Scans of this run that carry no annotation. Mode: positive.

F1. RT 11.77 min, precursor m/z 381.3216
101.1139/14, 112.0933/27, 126.1062/24, 134.1089/13, 145.1135/11, 151.0961/13, 157.1064/10, 166.1089/12, 168.8524/11, 173.0867/10,
175.1176/11, 177.8959/13, 178.1107/23, 189.0714/11, 192.1348/10, 209.1219/18, 214.1228/12, 225.1953/24, 234.1518/31, 236.1681/16,
238.1478/11, 247.2943/14, 248.1327/12, 250.1872/21, 252.1874/12, 263.1895/25, 269.0321/11, 279.2198/13, 291.2166/100, 292.2184/33,
307.3257/10, 319.1780/11, 336.2795/81, 378.9858/11, 379.2309/13, 379.3273/17

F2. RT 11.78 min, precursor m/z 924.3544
167.0768/5, 208.0686/4, 223.0992/21, 225.0758/15, 239.1382/7, 269.0160/4, 281.0942/5, 285.0522/14, 297.1298/10, 298.1235/5,
299.1095/43, 300.1212/6, 301.0984/7, 303.0740/4, 339.0923/5, 341.0728/8, 355.1241/100, 356.1266/43, 357.1267/20, 359.0851/37,
360.0895/12, 361.0794/20, 371.1603/49, 372.1582/20, 373.1431/11, 375.1471/4, 415.0657/4, 429.1598/39, 430.1574/17, 431.1525/15,
432.1534/5, 445.1928/22, 447.1772/8, 550.5734/4, 720.5790/4, 922.1752/8

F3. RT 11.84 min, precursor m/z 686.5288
95.1000/5, 97.1147/5, 109.1234/4, 120.9832/4, 123.1331/4, 131.0500/3, 135.1409/5, 146.0207/5, 164.0334/27, 211.2412/5,
221.2606/5, 223.1000/3, 237.2599/11, 239.2712/6, 280.3096/8, 282.3191/4, 311.3056/6, 313.3162/5, 357.1169/3, 359.0756/6,
390.2476/3, 403.2513/4, 523.5522/24, 524.5673/7, 543.5140/5, 545.5352/13, 546.5394/6, 547.5560/49, 548.5614/8, 549.5742/100,
643.5348/6, 644.5366/7, 683.5443/3

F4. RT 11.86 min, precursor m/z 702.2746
167.0772/9, 177.1410/8, 193.1129/7, 223.0983/34, 224.0943/6, 225.0757/19, 226.0742/7, 231.0177/6, 237.2670/7, 239.1295/10,
267.0442/10, 284.0736/6, 285.0497/15, 286.0570/11, 299.1075/51, 300.1089/29, 301.1036/13, 301.2206/6, 304.0672/6, 341.0685/7,
342.0617/10, 355.1235/100, 356.1259/27, 357.1310/24, 359.0861/29, 360.0835/26, 361.0866/6, 362.0704/7, 371.1613/23, 372.1576/6,
373.1328/9, 429.1516/33, 430.1522/11, 561.5826/12, 563.5924/77, 564.5936/16

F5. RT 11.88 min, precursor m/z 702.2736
133.1103/9, 137.0814/11, 168.0807/8, 207.0614/7, 223.0961/56, 224.1000/16, 239.1328/7, 281.0977/8, 283.0741/10, 285.0532/14,
297.1306/18, 298.1341/13, 299.1062/46, 300.1104/12, 341.0747/8, 355.1273/81, 356.1257/30, 357.1310/12, 359.0843/40, 360.0887/10,
361.0773/10, 371.1623/65, 372.1592/15, 373.1532/23, 415.1050/9, 429.1594/48, 430.1524/19, 431.1512/21, 445.1909/29, 446.1954/20,
485.3651/7, 563.5931/100, 564.5857/10, 565.6134/11, 699.4513/7, 700.6223/13

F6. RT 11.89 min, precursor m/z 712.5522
107.1027/5, 111.1373/6, 120.9852/21, 121.1171/6, 123.1313/10, 135.1401/10, 145.1180/5, 164.0328/44, 165.1888/5, 193.1081/5,
209.1107/5, 233.2777/5, 237.1584/5, 273.2139/5, 278.1333/5, 280.3066/7, 301.1930/6, 307.1301/6, 309.2279/5, 310.2295/5,
373.3055/6, 376.3712/5, 381.0309/6, 395.3175/6, 415.2757/8, 549.5701/28, 550.5818/9, 571.5637/31, 572.5622/15, 573.5787/10,
575.5918/100, 670.5567/12, 709.2806/13, 709.5622/9, 710.2810/7, 710.5698/9

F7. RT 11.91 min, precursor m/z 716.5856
97.1138/4, 107.1004/4, 120.9874/3, 121.1197/6, 123.1341/3, 135.1378/8, 137.1546/6, 149.1548/5, 155.0369/4, 164.0358/4,
237.2596/17, 247.2859/3, 265.2934/12, 266.3042/4, 280.3043/6, 308.3363/5, 339.3514/5, 550.5847/8, 572.5771/3, 573.5571/4,
575.5939/100, 576.5974/44, 577.6085/81, 578.6102/18, 670.5525/4, 714.7469/5

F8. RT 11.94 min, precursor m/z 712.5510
95.0981/8, 115.0955/5, 120.9886/8, 149.1174/6, 149.1592/6, 153.1507/5, 164.0327/57, 175.0956/5, 209.1174/5, 237.2543/11,
264.2389/5, 280.3141/5, 311.3123/7, 323.2016/6, 339.3407/10, 367.2305/7, 381.2072/6, 405.1631/5, 413.3406/6, 433.3140/5,
521.1368/6, 533.4880/5, 549.5775/43, 550.5786/15, 551.5905/9, 571.5586/32, 572.5612/18, 575.5939/100, 575.7068/8, 600.3331/5,
669.5580/19, 670.5530/8, 671.5383/9, 708.6112/6, 709.5371/6, 709.6189/10

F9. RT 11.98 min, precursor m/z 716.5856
95.0975/5, 97.1135/4, 107.1042/4, 111.1317/4, 135.1371/9, 149.1551/5, 151.1731/3, 164.0375/5, 177.1961/6, 211.1195/3,
219.2501/4, 237.2578/6, 247.2841/5, 265.2964/10, 280.3049/12, 287.2190/3, 308.3357/5, 311.3056/7, 339.3465/9, 572.5593/6,
573.5732/4, 575.5925/100, 576.5969/49, 577.6095/84, 578.6071/14, 579.6091/4, 714.6067/4, 714.7547/7

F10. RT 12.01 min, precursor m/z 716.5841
95.1011/9, 109.1193/8, 137.1535/5, 149.1610/3, 154.1677/3, 164.0326/4, 219.2447/6, 237.2585/7, 238.2538/4, 247.2802/3,
265.2986/11, 280.3068/5, 308.3417/8, 339.3402/8, 550.5811/6, 551.5765/4, 575.5932/100, 576.5955/49, 577.6093/71, 578.6150/24,
712.5854/3, 713.6039/7, 714.7493/12

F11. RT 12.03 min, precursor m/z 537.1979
137.1125/6, 154.0261/7, 156.1334/6, 159.0018/6, 163.1357/7, 167.0848/8, 207.0634/8, 223.1001/21, 224.1031/7, 225.0795/23,
226.1472/6, 227.0571/6, 251.0661/6, 254.1029/6, 267.0396/10, 268.0406/8, 281.0898/6, 281.3405/14, 282.0926/6, 282.3240/100,
283.0846/7, 283.3286/18, 285.0535/35, 286.0527/13, 289.1306/6, 299.1084/48, 299.3496/15, 301.1044/7, 355.1277/48, 356.1260/21,
357.1247/12, 359.0703/6, 371.1635/8, 461.3479/11, 462.3436/14, 535.4667/6

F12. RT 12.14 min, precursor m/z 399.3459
136.1396/48, 150.1517/32, 151.0620/33, 156.1590/50, 159.0688/35, 177.0528/38, 179.1377/48, 180.1458/50, 194.1015/34, 208.2389/33,
209.1045/33, 209.1573/39, 210.1228/42, 235.0651/74, 235.1599/35, 243.1146/40, 251.2316/53, 255.1738/33, 269.2041/50, 291.2148/100,
292.2137/39, 299.1971/46, 312.1418/40, 323.0829/37, 326.1908/33, 336.2810/80, 337.2728/41, 338.2895/65, 349.2906/51, 355.2438/58,
361.3004/38, 373.3251/44, 382.2102/38, 397.2405/49, 397.3502/47, 397.3711/51

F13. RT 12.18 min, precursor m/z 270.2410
98.0770/7, 108.0940/7, 113.1498/6, 135.0559/6, 137.1402/5, 140.1302/21, 149.1621/5, 164.0885/6, 167.1443/5, 168.1307/14,
169.1136/7, 170.1066/5, 171.1407/7, 175.1017/5, 179.1437/5, 181.1884/5, 189.1322/5, 190.1283/5, 195.1656/6, 207.1835/21,
208.1858/5, 210.1502/5, 220.1113/5, 224.0540/9, 224.1664/13, 224.1982/5, 225.1667/10, 225.1962/100, 226.1772/15, 226.1999/10,
227.1875/5, 229.1940/7, 230.1798/9

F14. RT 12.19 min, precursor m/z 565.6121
95.1169/6, 169.0491/4, 173.1104/5, 175.1803/5, 179.0945/5, 197.1147/5, 210.1105/4, 225.0769/5, 243.9845/5, 253.1743/5,
280.3093/4, 281.3449/9, 282.3246/74, 283.3234/18, 289.1178/6, 293.1424/5, 299.3544/24, 300.3545/9, 309.3767/17, 310.3576/100,
311.3622/27, 319.2674/9, 321.1943/5, 327.3865/16, 328.4065/6, 336.1544/4, 363.1474/5, 380.0870/5, 389.3445/5, 411.4234/6,
451.3505/5, 477.2799/9, 507.1768/6, 522.3112/4, 563.4669/14, 563.5709/5

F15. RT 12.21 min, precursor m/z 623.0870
245.9754/4, 249.0181/4, 269.9811/5, 274.9769/6, 287.9943/7, 289.9933/10, 290.9737/4, 291.9868/5, 332.0071/14, 332.9907/4,
334.0035/5, 350.0211/4, 352.0200/8, 354.0077/6, 374.0247/4, 392.0396/4, 394.0301/23, 396.0307/5, 412.0535/4, 414.0449/18,
416.0333/9, 456.0589/18, 458.0536/9, 476.0702/28, 478.0659/45, 479.0692/5, 540.0888/100, 541.0950/12, 558.1045/39, 559.1029/4,
621.5234/4

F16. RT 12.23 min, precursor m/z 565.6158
165.1186/4, 173.1156/5, 177.1608/5, 184.0705/5, 187.0686/4, 209.1089/4, 219.0980/5, 223.0755/4, 250.1925/5, 278.1604/5,
281.1977/7, 281.3416/12, 282.3243/100, 283.3274/20, 286.0230/5, 289.0531/5, 291.1829/4, 295.1318/5, 299.3527/7, 305.1151/4,
309.3755/11, 310.3593/94, 311.3614/18, 320.0686/5, 327.3852/31, 328.1830/5, 337.1612/6, 383.2306/4, 419.4006/5, 459.4965/4,
477.2824/4, 509.2090/5, 531.6215/5, 562.9650/4, 563.4149/4, 563.4578/8

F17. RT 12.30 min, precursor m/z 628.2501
98.0354/8, 109.1174/10, 111.0997/8, 149.0701/19, 167.0799/20, 169.0618/8, 177.1180/8, 177.1359/12, 181.1099/16, 223.0999/48,
224.1020/32, 225.0765/32, 226.0802/10, 248.0589/11, 267.0366/14, 285.0535/63, 287.0564/12, 289.1599/8, 297.1261/16, 299.1083/52,
300.1054/11, 303.0715/14, 355.1283/100, 356.1288/20, 357.1189/38, 358.1681/9, 359.0817/28, 360.0991/12, 371.1588/30, 374.1524/15,
399.2151/12, 415.3246/12, 429.1768/9, 511.2278/10, 608.6262/9, 625.4933/8

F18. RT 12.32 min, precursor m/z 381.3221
109.0801/13, 125.1275/11, 126.1101/12, 136.0924/9, 148.0204/9, 150.0784/9, 157.1617/12, 164.1286/11, 165.0931/11, 167.1145/15,
168.1327/10, 169.1029/9, 172.1093/11, 176.0918/10, 178.1440/9, 180.1308/16, 206.1422/9, 209.1138/9, 233.1962/11, 234.1478/40,
235.1535/13, 236.1656/21, 239.1452/9, 251.0586/11, 253.1520/11, 263.2099/11, 279.2131/45, 291.2172/100, 291.2740/9, 292.2211/13,
322.2513/9, 336.2857/72, 336.3701/11, 337.2870/17, 338.2766/10, 379.3567/9

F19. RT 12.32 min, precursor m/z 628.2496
133.1070/15, 167.0798/7, 168.0829/9, 223.0978/34, 224.1035/9, 225.0780/31, 226.0776/12, 229.1600/7, 260.1943/5, 267.0544/11,
281.0984/8, 285.0566/30, 286.0633/8, 287.0492/10, 297.1225/9, 299.1127/62, 300.1108/13, 301.1101/14, 303.0728/8, 307.1794/6,
307.2047/6, 327.7840/6, 341.0889/7, 355.1265/100, 356.1287/22, 357.1312/10, 359.0847/21, 360.0948/6, 371.1779/6, 372.1774/7,
373.1476/10, 415.3209/6, 429.1587/9, 625.3821/7, 626.3875/10, 626.4930/5

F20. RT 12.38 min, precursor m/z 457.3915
123.0896/65, 139.0993/46, 149.1209/61, 153.1422/60, 161.1140/46, 163.0924/70, 183.1443/63, 186.0439/48, 193.0367/54, 195.0596/48,
195.0957/56, 197.1115/56, 209.1094/47, 214.9940/58, 227.1214/59, 257.1512/46, 266.1909/64, 280.1768/59, 281.1938/52, 283.0878/100,
286.1777/49, 295.1912/61, 325.3366/62, 327.1552/57, 329.1847/47, 337.1110/75, 357.3685/46, 368.2553/53, 371.2720/52, 378.2585/55,
396.2620/54

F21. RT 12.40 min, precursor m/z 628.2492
149.0645/6, 167.0813/12, 207.0660/9, 223.0984/58, 224.0993/18, 225.0786/43, 226.0776/7, 227.0751/8, 267.0403/9, 269.0224/8,
270.0190/6, 281.0911/8, 282.0992/4, 283.0964/4, 285.0532/56, 286.0587/7, 287.0598/12, 297.1296/5, 299.1071/82, 300.1115/16,
301.1068/18, 303.0654/17, 304.0663/5, 341.0730/10, 343.0695/5, 355.1245/100, 356.1237/32, 357.1227/29, 359.0855/30, 360.0849/7,
371.1623/25, 372.1604/6, 373.1375/15, 374.1325/4, 375.1340/6, 429.1549/7

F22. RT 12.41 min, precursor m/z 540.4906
123.0578/6, 135.0170/6, 171.0910/6, 173.0117/8, 183.1762/7, 189.1975/7, 193.1951/7, 217.1445/6, 229.1703/6, 242.2510/6,
254.2947/8, 272.2122/6, 273.1914/6, 281.3515/18, 282.3245/100, 283.3308/17, 285.0885/8, 299.3530/25, 300.3531/6, 307.1989/9,
327.2561/9, 328.2639/6, 331.1609/6, 331.2189/7, 337.2749/6, 349.2455/8, 395.1269/6, 423.3883/6, 461.3422/17, 463.3343/6,
463.3841/6, 472.3906/7, 483.2513/7, 485.4621/6, 525.3279/6, 538.6175/6

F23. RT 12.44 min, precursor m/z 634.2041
167.0814/26, 168.0798/11, 169.0770/11, 223.0973/35, 224.0979/32, 225.0742/24, 225.0993/53, 226.0787/27, 227.0740/39, 228.0792/12,
282.0975/12, 285.0520/27, 286.0582/17, 287.0514/61, 288.0484/23, 289.0458/14, 299.1139/23, 300.1086/40, 301.1093/60, 302.1109/19,
304.0625/15, 342.0770/16, 343.0643/12, 344.0712/10, 355.1270/47, 356.1277/70, 357.1220/100, 358.1255/74, 359.0805/18, 359.1221/38,
361.0908/27, 362.0811/24, 371.1587/14, 372.1560/39, 373.1633/14, 374.1590/27

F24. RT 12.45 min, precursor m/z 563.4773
101.0822/11, 121.1014/14, 137.0498/10, 137.1479/11, 154.1240/11, 175.0639/9, 183.1254/11, 193.1112/10, 203.0971/11, 205.1095/13,
217.1331/13, 227.2361/11, 229.0661/9, 247.1909/10, 268.1331/11, 281.1398/10, 281.3317/14, 282.3236/99, 283.3250/15, 295.0480/9,
309.3718/15, 310.3609/100, 314.1715/9, 327.3921/35, 343.2302/11, 351.3052/16, 373.3639/10, 419.3870/12, 433.3945/13, 434.4044/18,
445.4256/10, 470.4160/15, 560.6002/31, 561.4589/11, 561.5085/14, 561.6090/15

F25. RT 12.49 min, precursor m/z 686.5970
120.9826/5, 125.0459/5, 132.1372/6, 133.1064/20, 135.1364/6, 150.0836/5, 164.0341/7, 168.1066/6, 207.1259/6, 211.2422/11,
237.2625/10, 280.3121/9, 307.1692/5, 311.3234/5, 313.0399/6, 315.3373/5, 323.1864/5, 373.2037/5, 387.2472/5, 389.2913/5,
393.3024/7, 459.3360/6, 475.3367/5, 483.2566/6, 523.5598/21, 524.5506/10, 540.0386/6, 545.5323/7, 547.5384/6, 549.5770/100,
550.5776/11, 617.3751/5, 643.5220/12, 644.5356/8, 683.4498/7, 683.6425/7

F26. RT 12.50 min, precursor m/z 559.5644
109.0799/63, 121.0073/39, 146.0785/41, 150.0923/35, 151.1360/36, 163.1795/37, 167.1719/35, 181.1846/100, 195.2047/35, 197.0662/44,
199.2012/33, 213.0254/45, 214.2240/36, 249.1509/36, 251.1513/36, 255.0096/41, 260.1261/35, 283.1740/36, 293.2321/40, 295.1896/38,
300.2277/35, 309.2205/34, 325.2318/36, 349.9362/45, 350.2571/55, 361.0595/42, 405.2953/39, 419.3770/36, 433.3795/35, 461.1125/34,
509.5002/35, 513.5101/33, 515.2952/34, 557.2947/67, 557.5111/69, 557.5719/61

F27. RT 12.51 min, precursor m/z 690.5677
95.1023/3, 100.9816/3, 107.1038/4, 109.1189/5, 111.1009/3, 115.0937/3, 123.1366/6, 125.1536/4, 135.1396/4, 137.1533/6,
211.2441/3, 237.2579/3, 239.2762/10, 280.3086/10, 311.3072/5, 313.3219/4, 454.3610/4, 548.5668/4, 549.5756/100, 550.5782/51,
551.5933/8

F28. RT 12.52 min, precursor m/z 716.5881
117.1135/7, 121.1211/11, 123.1404/7, 135.1347/7, 149.1558/15, 164.0376/7, 177.1374/9, 191.2097/7, 219.2460/9, 221.1693/7,
235.1848/7, 237.1521/13, 253.1808/6, 265.2988/10, 267.1638/7, 280.3040/11, 294.3198/8, 295.2156/7, 339.3084/8, 339.3453/8,
345.2270/7, 368.2125/11, 376.3745/21, 393.2035/6, 550.5826/11, 551.5809/9, 572.5594/10, 572.9443/7, 575.5907/100, 576.5989/31,
577.6109/57, 578.6118/24, 579.6365/10, 587.4110/7, 713.5904/8, 714.7457/11

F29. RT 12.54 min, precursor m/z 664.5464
99.0595/7, 109.1177/11, 113.1266/7, 120.1216/6, 173.1049/8, 177.1198/7, 177.1908/7, 179.1320/6, 211.2382/18, 219.1334/8,
219.2106/6, 248.0676/7, 254.2810/7, 255.2958/6, 265.1604/7, 271.0936/7, 283.2270/7, 285.2910/8, 317.0645/7, 319.1296/6,
334.1667/6, 339.8012/6, 351.2486/9, 378.2526/7, 409.2911/6, 457.1723/6, 477.4341/6, 495.3713/7, 523.5612/100, 524.5575/54,
525.5703/10, 551.4125/7, 622.1569/8, 661.5919/7, 662.4028/7, 662.5952/9

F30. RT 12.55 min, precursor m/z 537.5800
281.3400/14, 282.3254/100, 283.3225/22, 299.3495/12, 310.3567/3, 317.0524/3, 461.3539/5, 485.4010/4

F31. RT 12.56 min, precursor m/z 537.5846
249.1437/4, 281.3425/14, 282.3229/100, 283.3280/20, 284.3248/4, 299.3546/13, 300.3558/4, 535.4237/4

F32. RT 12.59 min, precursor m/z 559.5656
123.0626/57, 123.1430/65, 125.0375/50, 131.0915/48, 133.1080/48, 160.0639/50, 163.1693/83, 164.1044/49, 164.9576/47, 165.1218/63,
165.1492/67, 177.1881/47, 182.1940/73, 183.1400/48, 195.1274/75, 241.1124/65, 270.0567/48, 280.1584/57, 292.2285/66, 293.1738/94,
294.2592/53, 300.1104/56, 303.1173/59, 343.0564/61, 361.2081/52, 365.3285/47, 366.2381/72, 429.3330/48, 439.3162/54, 469.4709/62,
472.3131/52, 501.4878/99, 501.5595/66, 503.3865/55, 557.4495/62, 557.5184/100

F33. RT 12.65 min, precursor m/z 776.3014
149.0677/11, 167.0788/5, 223.0951/31, 224.0967/9, 224.1199/4, 225.0785/11, 239.1371/4, 267.0445/4, 281.0977/10, 285.0542/26,
286.0602/4, 287.1858/3, 297.1263/9, 299.1075/34, 300.1123/15, 301.1101/18, 302.1077/4, 341.0691/7, 355.1259/100, 356.1250/19,
357.1227/18, 358.1013/3, 358.1319/5, 359.0832/49, 360.0874/16, 371.1599/37, 372.1655/11, 373.1395/13, 374.1374/5, 415.1042/7,
416.1081/4, 429.1563/18, 430.1603/9, 445.1890/8, 447.1762/4, 773.7138/5

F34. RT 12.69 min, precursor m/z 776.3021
133.1056/5, 167.0797/10, 223.0978/32, 224.1002/6, 225.0922/10, 239.1347/6, 267.0413/6, 269.0426/5, 281.0964/11, 282.0895/7,
285.0561/18, 286.0604/5, 297.1309/13, 298.1285/4, 299.1076/59, 300.1114/12, 301.1042/8, 303.0681/10, 341.0712/9, 355.1251/100,
356.1284/22, 357.1258/19, 359.0816/41, 360.0868/18, 361.0829/9, 371.1622/36, 372.1609/19, 373.1473/14, 415.0979/9, 429.0909/4,
429.1626/22, 430.1703/6, 431.1542/8, 445.1986/8, 503.1893/4, 773.7115/4

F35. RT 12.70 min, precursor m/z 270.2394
98.0755/16, 103.1388/8, 112.0947/12, 116.1220/5, 123.0614/6, 123.0962/5, 126.1153/14, 139.0979/6, 139.1387/6, 140.1308/19,
141.1354/7, 144.0669/8, 152.1333/6, 152.1801/6, 167.0990/7, 167.1467/18, 168.1306/54, 169.1117/10, 178.1475/7, 179.1467/9,
189.1402/11, 198.1423/13, 198.1663/6, 207.1747/11, 208.1838/13, 213.1540/6, 215.1178/8, 223.0861/5, 224.1642/20, 225.1662/6,
225.1951/100, 226.1758/36, 226.2676/5, 228.1679/8, 230.1786/15, 252.1188/6

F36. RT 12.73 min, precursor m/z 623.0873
245.0246/5, 274.9723/7, 285.9990/4, 287.9934/10, 289.9913/13, 291.9783/7, 309.9999/7, 332.0058/16, 334.0140/5, 335.0016/6,
352.0131/24, 354.0204/5, 374.0309/6, 394.0341/23, 396.0285/14, 414.0384/18, 415.0209/6, 416.0370/21, 417.0323/4, 456.0570/25,
458.0522/7, 476.0636/17, 478.0640/29, 479.0547/10, 494.0803/4, 540.0941/100, 541.0985/19, 558.1042/35

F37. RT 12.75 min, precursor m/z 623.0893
126.0135/6, 245.9788/3, 247.9666/3, 254.9651/3, 267.9814/4, 269.9795/6, 274.9726/4, 287.9923/7, 289.9950/5, 290.9681/4,
291.9869/5, 312.0041/6, 329.9972/6, 332.0067/14, 334.0052/4, 350.0173/5, 352.0102/11, 353.0081/4, 372.0257/7, 374.0220/7,
394.0346/31, 396.0268/3, 412.0556/4, 414.0417/21, 416.0358/17, 417.0364/5, 456.0647/14, 458.0538/8, 476.0692/16, 477.0639/5,
478.0639/31, 479.0649/6, 494.0784/4, 540.0926/100, 541.0950/13, 558.1037/28

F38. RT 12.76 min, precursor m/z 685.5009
150.1264/44, 161.1126/38, 164.0322/100, 167.0817/44, 167.8851/51, 188.1386/43, 193.2078/41, 222.0170/37, 223.0952/42, 242.0383/42,
251.1224/44, 252.1148/47, 255.0596/38, 262.1874/41, 305.1886/38, 319.7591/40, 360.0760/71, 383.1612/41, 416.2980/45, 439.3875/39,
440.2725/55, 487.4163/38, 495.3570/38, 496.3542/74, 497.3530/65, 498.9689/37, 499.3432/39, 505.4495/50, 523.5682/37, 545.5448/43,
553.4074/42, 609.5040/67, 625.4189/41, 665.5832/39, 682.3875/89, 683.7269/44

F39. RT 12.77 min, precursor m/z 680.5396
118.1026/5, 173.1518/5, 211.0925/5, 218.0990/6, 261.0768/7, 284.1470/5, 299.3033/5, 307.1542/6, 369.0383/5, 383.2217/6,
387.2590/6, 393.4114/5, 409.2449/5, 439.2701/29, 439.3362/5, 440.2788/5, 440.9404/5, 458.2690/5, 470.4357/5, 495.3463/100,
496.3456/23, 497.3439/10, 538.5693/5, 551.4147/87, 552.4175/39, 553.4334/7, 607.4859/52, 608.4858/20, 609.4954/20, 663.5544/32,
664.5685/11, 665.5506/10, 677.5273/9, 677.5554/13, 677.6133/7, 678.5560/5

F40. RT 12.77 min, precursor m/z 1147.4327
167.0794/5, 221.1190/5, 223.1005/8, 225.0809/9, 239.1293/10, 281.0948/6, 285.0613/7, 297.1321/11, 299.1079/34, 300.1139/9,
301.1038/7, 341.0727/4, 355.1259/100, 356.1306/32, 357.1281/19, 359.0843/24, 359.1421/5, 360.0894/22, 361.0816/11, 371.1604/83,
372.1608/23, 373.1523/21, 374.1568/6, 415.1052/8, 429.1599/62, 430.1562/21, 431.1495/19, 432.1516/6, 433.1112/5, 445.1932/44,
446.1920/22, 447.1790/10, 448.1903/10, 503.1874/16, 504.1920/8, 505.1824/6

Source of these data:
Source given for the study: Colostethus panamansis
Mass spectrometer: maXis
This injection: medium: R2A broth; extract: ethyl acetate; setting: dorsal skin
Project: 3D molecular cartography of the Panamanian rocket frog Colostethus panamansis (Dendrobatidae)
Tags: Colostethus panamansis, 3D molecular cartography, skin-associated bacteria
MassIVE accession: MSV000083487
